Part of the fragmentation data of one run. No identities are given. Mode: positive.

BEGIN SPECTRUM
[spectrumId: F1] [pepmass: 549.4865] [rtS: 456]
n & Product m/z & RelativeIntensity \\
1 & 531.0421 & 100 \\
2 & 533.0544 & 38 \\
3 & 513.1031 & 30 \\
4 & 532.1703 & 27 \\
5 & 365.0909 & 26 \\
6 & 485.0313 & 17 \\
7 & 367.0880 & 14 \\
8 & 366.8937 & 13 \\
9 & 444.9904 & 13 \\
10 & 443.1156 & 11 \\
END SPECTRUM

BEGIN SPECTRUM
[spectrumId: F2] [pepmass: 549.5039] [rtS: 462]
n & Product m/z & RelativeIntensity \\
1 & 531.1150 & 100 \\
2 & 365.0344 & 57 \\
3 & 532.1257 & 44 \\
4 & 513.0856 & 35 \\
5 & 485.0025 & 32 \\
6 & 367.0201 & 30 \\
7 & 385.0309 & 30 \\
8 & 199.0873 & 17 \\
9 & 175.0638 & 17 \\
10 & 327.9134 & 16 \\
END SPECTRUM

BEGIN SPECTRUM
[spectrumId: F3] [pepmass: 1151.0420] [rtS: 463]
n & Product m/z & RelativeIntensity \\
1 & 986.4509 & 100 \\
2 & 987.4068 & 58 \\
3 & 822.3528 & 18 \\
4 & 988.3898 & 18 \\
5 & 766.1774 & 9 \\
6 & 823.3419 & 9 \\
7 & 985.5397 & 6 \\
8 & 767.1925 & 6 \\
END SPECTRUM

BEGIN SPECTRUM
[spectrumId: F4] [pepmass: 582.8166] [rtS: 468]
n & Product m/z & RelativeIntensity \\
1 & 539.1723 & 100 \\
2 & 503.0848 & 100 \\
3 & 521.1371 & 76 \\
4 & 367.0550 & 55 \\
5 & 563.0859 & 32 \\
6 & 504.1263 & 30 \\
7 & 475.0506 & 28 \\
8 & 540.1365 & 27 \\
9 & 493.0799 & 23 \\
10 & 337.0414 & 18 \\
END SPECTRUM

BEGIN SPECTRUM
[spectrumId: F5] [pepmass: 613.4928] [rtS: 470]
n & Product m/z & RelativeIntensity \\
1 & 563.1170 & 100 \\
2 & 545.0996 & 100 \\
3 & 564.0858 & 35 \\
4 & 577.1099 & 26 \\
5 & 546.1297 & 25 \\
6 & 379.0246 & 17 \\
7 & 595.1978 & 15 \\
8 & 578.1949 & 14 \\
9 & 521.0759 & 12 \\
10 & 503.0437 & 12 \\
END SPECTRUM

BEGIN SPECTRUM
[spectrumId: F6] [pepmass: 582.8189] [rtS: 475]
n & Product m/z & RelativeIntensity \\
1 & 539.1447 & 100 \\
2 & 521.1082 & 100 \\
3 & 503.0529 & 77 \\
4 & 368.0733 & 63 \\
5 & 474.9839 & 63 \\
6 & 546.0172 & 59 \\
7 & 563.0535 & 49 \\
8 & 367.0150 & 47 \\
9 & 385.0448 & 44 \\
10 & 564.1270 & 43 \\
END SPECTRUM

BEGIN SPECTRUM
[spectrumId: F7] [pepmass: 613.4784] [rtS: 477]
n & Product m/z & RelativeIntensity \\
1 & 563.0255 & 100 \\
2 & 545.0869 & 93 \\
3 & 595.0626 & 43 \\
4 & 569.1802 & 41 \\
5 & 570.1674 & 40 \\
6 & 546.1417 & 34 \\
7 & 564.2172 & 29 \\
8 & 519.0958 & 28 \\
9 & 362.8261 & 28 \\
10 & 503.0539 & 25 \\
END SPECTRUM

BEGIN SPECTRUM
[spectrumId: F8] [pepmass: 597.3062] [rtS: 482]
n & Product m/z & RelativeIntensity \\
1 & 565.1624 & 100 \\
2 & 521.1460 & 49 \\
3 & 553.2046 & 42 \\
4 & 566.1140 & 33 \\
5 & 503.1393 & 22 \\
6 & 522.1315 & 20 \\
7 & 554.2062 & 11 \\
8 & 504.1453 & 8 \\
9 & 547.1222 & 7 \\
10 & 563.1749 & 7 \\
END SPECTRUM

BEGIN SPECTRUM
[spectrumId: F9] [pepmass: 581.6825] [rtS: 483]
n & Product m/z & RelativeIntensity \\
1 & 563.1796 & 100 \\
2 & 503.0648 & 59 \\
3 & 545.0803 & 41 \\
4 & 521.0873 & 36 \\
5 & 564.1383 & 36 \\
6 & 397.0523 & 23 \\
7 & 519.0376 & 21 \\
8 & 367.0254 & 19 \\
9 & 477.0796 & 18 \\
10 & 233.0369 & 17 \\
END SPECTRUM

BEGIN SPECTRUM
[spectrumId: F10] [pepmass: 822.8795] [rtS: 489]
n & Product m/z & RelativeIntensity \\
1 & 602.1488 & 100 \\
2 & 804.3777 & 100 \\
3 & 603.1101 & 71 \\
4 & 805.3578 & 53 \\
5 & 806.3719 & 52 \\
6 & 604.1533 & 26 \\
7 & 584.0610 & 21 \\
8 & 786.3459 & 16 \\
9 & 585.1404 & 12 \\
10 & 586.1318 & 10 \\
END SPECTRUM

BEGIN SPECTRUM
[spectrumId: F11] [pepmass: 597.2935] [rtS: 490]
n & Product m/z & RelativeIntensity \\
1 & 565.1421 & 100 \\
2 & 553.1592 & 51 \\
3 & 521.0902 & 32 \\
4 & 566.1296 & 30 \\
5 & 503.0582 & 26 \\
6 & 522.1125 & 13 \\
7 & 504.1214 & 12 \\
8 & 563.0865 & 8 \\
9 & 554.2167 & 8 \\
10 & 564.0750 & 6 \\
END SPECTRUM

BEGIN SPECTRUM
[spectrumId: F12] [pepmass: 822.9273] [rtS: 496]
n & Product m/z & RelativeIntensity \\
1 & 804.3108 & 100 \\
2 & 602.0583 & 90 \\
3 & 806.4000 & 63 \\
4 & 805.2950 & 58 \\
5 & 603.0646 & 50 \\
6 & 604.1132 & 31 \\
7 & 786.3562 & 15 \\
8 & 583.9995 & 15 \\
9 & 586.1028 & 14 \\
10 & 807.2878 & 12 \\
END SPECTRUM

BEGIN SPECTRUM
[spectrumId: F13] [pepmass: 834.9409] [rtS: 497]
n & Product m/z & RelativeIntensity \\
1 & 698.1698 & 100 \\
2 & 817.1606 & 74 \\
3 & 815.3005 & 71 \\
4 & 614.0633 & 45 \\
5 & 816.2303 & 44 \\
6 & 384.9787 & 30 \\
7 & 754.0184 & 29 \\
8 & 752.1220 & 29 \\
9 & 549.1549 & 29 \\
10 & 818.2552 & 28 \\
END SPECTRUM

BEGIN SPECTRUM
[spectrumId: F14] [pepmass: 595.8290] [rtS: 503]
n & Product m/z & RelativeIntensity \\
1 & 563.1062 & 100 \\
2 & 545.1147 & 94 \\
3 & 521.1129 & 49 \\
4 & 565.1382 & 48 \\
5 & 547.0847 & 42 \\
6 & 564.1198 & 39 \\
7 & 503.0619 & 33 \\
8 & 367.0950 & 32 \\
9 & 546.0413 & 21 \\
10 & 529.0554 & 19 \\
END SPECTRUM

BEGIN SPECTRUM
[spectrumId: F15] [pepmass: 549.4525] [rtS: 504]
n & Product m/z & RelativeIntensity \\
1 & 531.1015 & 100 \\
2 & 485.0864 & 45 \\
3 & 532.0983 & 34 \\
4 & 367.0278 & 29 \\
5 & 365.0192 & 23 \\
6 & 513.0828 & 22 \\
7 & 385.0647 & 16 \\
8 & 486.0811 & 11 \\
9 & 327.0618 & 8 \\
10 & 366.0458 & 7 \\
END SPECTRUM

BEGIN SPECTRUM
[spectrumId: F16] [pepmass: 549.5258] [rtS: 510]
n & Product m/z & RelativeIntensity \\
1 & 531.1195 & 100 \\
2 & 532.0888 & 36 \\
3 & 485.0573 & 34 \\
4 & 366.9771 & 27 \\
5 & 486.0443 & 25 \\
6 & 513.1533 & 24 \\
7 & 365.0095 & 24 \\
8 & 385.0441 & 18 \\
9 & 385.9757 & 8 \\
10 & 327.0807 & 8 \\
END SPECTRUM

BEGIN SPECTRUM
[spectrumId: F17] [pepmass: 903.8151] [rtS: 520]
n & Product m/z & RelativeIntensity \\
1 & 803.2624 & 100 \\
2 & 835.2921 & 51 \\
3 & 804.2469 & 50 \\
4 & 785.2527 & 32 \\
5 & 418.9020 & 32 \\
6 & 836.2675 & 26 \\
7 & 786.2319 & 21 \\
8 & 354.9391 & 17 \\
9 & 871.3397 & 15 \\
10 & 390.9181 & 14 \\
END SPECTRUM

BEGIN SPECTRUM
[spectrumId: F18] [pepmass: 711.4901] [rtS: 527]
n & Product m/z & RelativeIntensity \\
1 & 679.1537 & 100 \\
2 & 680.1196 & 43 \\
3 & 355.9459 & 34 \\
4 & 340.9409 & 19 \\
5 & 681.1173 & 9 \\
6 & 326.9455 & 8 \\
7 & 322.9337 & 6 \\
8 & 356.9610 & 5 \\
9 & 341.9321 & 4 \\
END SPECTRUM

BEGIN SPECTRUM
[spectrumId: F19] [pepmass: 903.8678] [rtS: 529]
n & Product m/z & RelativeIntensity \\
1 & 871.3437 & 100 \\
2 & 486.9932 & 71 \\
3 & 872.3154 & 54 \\
4 & 853.3414 & 47 \\
5 & 326.9838 & 37 \\
6 & 854.3124 & 30 \\
7 & 835.3721 & 22 \\
8 & 487.9836 & 20 \\
9 & 459.0128 & 17 \\
10 & 531.1304 & 14 \\
END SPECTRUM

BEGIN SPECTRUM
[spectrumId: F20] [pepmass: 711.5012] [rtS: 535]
n & Product m/z & RelativeIntensity \\
1 & 679.1455 & 100 \\
2 & 680.0847 & 41 \\
3 & 355.9517 & 37 \\
4 & 340.9390 & 12 \\
5 & 681.1175 & 8 \\
6 & 356.9062 & 6 \\
7 & 326.9467 & 6 \\
8 & 322.9109 & 5 \\
9 & 341.9391 & 5 \\
END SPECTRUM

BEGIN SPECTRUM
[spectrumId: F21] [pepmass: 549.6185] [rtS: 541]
n & Product m/z & RelativeIntensity \\
1 & 531.0836 & 100 \\
2 & 532.0958 & 56 \\
3 & 485.0391 & 50 \\
4 & 367.0330 & 41 \\
5 & 365.0115 & 24 \\
6 & 513.0912 & 23 \\
7 & 382.9924 & 19 \\
8 & 326.9528 & 17 \\
9 & 486.0716 & 16 \\
10 & 312.9899 & 14 \\
END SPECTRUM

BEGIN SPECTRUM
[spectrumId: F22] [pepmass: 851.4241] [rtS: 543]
n & Product m/z & RelativeIntensity \\
1 & 833.3553 & 100 \\
2 & 834.2853 & 80 \\
3 & 832.4141 & 39 \\
4 & 549.1001 & 24 \\
5 & 815.2785 & 22 \\
6 & 816.2780 & 18 \\
7 & 714.1790 & 15 \\
8 & 436.8079 & 14 \\
9 & 571.9970 & 13 \\
10 & 835.2904 & 10 \\
END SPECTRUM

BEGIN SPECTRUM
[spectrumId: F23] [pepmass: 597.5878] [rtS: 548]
n & Product m/z & RelativeIntensity \\
1 & 553.1637 & 100 \\
2 & 503.0923 & 93 \\
3 & 521.1383 & 70 \\
4 & 367.0365 & 45 \\
5 & 554.2200 & 34 \\
6 & 504.1379 & 32 \\
7 & 535.1470 & 21 \\
8 & 522.1208 & 19 \\
9 & 385.0453 & 15 \\
10 & 547.1040 & 14 \\
END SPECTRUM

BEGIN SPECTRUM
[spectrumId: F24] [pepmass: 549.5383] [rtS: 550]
n & Product m/z & RelativeIntensity \\
1 & 531.0618 & 100 \\
2 & 532.1482 & 35 \\
3 & 533.0670 & 35 \\
4 & 367.0851 & 29 \\
5 & 485.0546 & 27 \\
6 & 365.0079 & 24 \\
7 & 513.0458 & 18 \\
8 & 366.1047 & 15 \\
9 & 319.0760 & 8 \\
10 & 385.0412 & 8 \\
END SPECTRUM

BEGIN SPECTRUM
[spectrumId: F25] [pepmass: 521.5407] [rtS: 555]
n & Product m/z & RelativeIntensity \\
1 & 367.0096 & 100 \\
2 & 503.1138 & 38 \\
3 & 368.0219 & 30 \\
4 & 385.0203 & 29 \\
5 & 337.0375 & 18 \\
6 & 201.0745 & 12 \\
7 & 504.0808 & 11 \\
8 & 164.9529 & 9 \\
9 & 386.0276 & 7 \\
10 & 379.0074 & 6 \\
END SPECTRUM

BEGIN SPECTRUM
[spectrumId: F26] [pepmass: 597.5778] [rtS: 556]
n & Product m/z & RelativeIntensity \\
1 & 503.1253 & 100 \\
2 & 553.1849 & 92 \\
3 & 367.0043 & 44 \\
4 & 521.0220 & 28 \\
5 & 564.9962 & 23 \\
6 & 467.1140 & 22 \\
7 & 503.9877 & 19 \\
8 & 385.0306 & 18 \\
9 & 204.9050 & 16 \\
10 & 547.0865 & 13 \\
END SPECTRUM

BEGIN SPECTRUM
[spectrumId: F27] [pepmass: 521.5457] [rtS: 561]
n & Product m/z & RelativeIntensity \\
1 & 367.0178 & 100 \\
2 & 503.1071 & 42 \\
3 & 368.0245 & 24 \\
4 & 385.0560 & 24 \\
5 & 337.0779 & 16 \\
6 & 504.0617 & 14 \\
7 & 201.0835 & 10 \\
8 & 176.9156 & 10 \\
9 & 164.9323 & 8 \\
10 & 385.9996 & 7 \\
END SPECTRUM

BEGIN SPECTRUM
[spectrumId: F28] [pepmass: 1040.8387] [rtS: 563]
n & Product m/z & RelativeIntensity \\
1 & 521.1427 & 100 \\
2 & 1021.5529 & 22 \\
3 & 1022.5341 & 11 \\
4 & 1003.5023 & 5 \\
5 & 1023.5934 & 5 \\
6 & 885.4482 & 5 \\
7 & 637.1899 & 4 \\
8 & 655.3257 & 4 \\
END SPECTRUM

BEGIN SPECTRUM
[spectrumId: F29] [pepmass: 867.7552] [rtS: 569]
n & Product m/z & RelativeIntensity \\
1 & 849.3524 & 100 \\
2 & 831.3448 & 95 \\
3 & 813.3373 & 87 \\
4 & 814.3106 & 44 \\
5 & 526.1563 & 42 \\
6 & 850.3878 & 42 \\
7 & 832.2868 & 40 \\
8 & 491.1096 & 25 \\
9 & 815.3176 & 24 \\
10 & 507.0927 & 18 \\
END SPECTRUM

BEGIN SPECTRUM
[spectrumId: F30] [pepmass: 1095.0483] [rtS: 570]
n & Product m/z & RelativeIntensity \\
1 & 958.4987 & 100 \\
2 & 739.2070 & 84 \\
3 & 738.2473 & 83 \\
4 & 711.2191 & 67 \\
5 & 940.4630 & 67 \\
6 & 1026.2393 & 52 \\
7 & 959.4412 & 50 \\
8 & 1076.3776 & 44 \\
9 & 712.2445 & 40 \\
10 & 740.2712 & 39 \\
END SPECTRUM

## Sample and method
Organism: Fungi
Instrument: amaZon X
Preparation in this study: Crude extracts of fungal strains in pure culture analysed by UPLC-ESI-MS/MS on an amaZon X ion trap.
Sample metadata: material: crude extract of pure fungal culture; setting: root endosphere isolate; method: UPLC-ESI-MS/MS, amaZon X
Title: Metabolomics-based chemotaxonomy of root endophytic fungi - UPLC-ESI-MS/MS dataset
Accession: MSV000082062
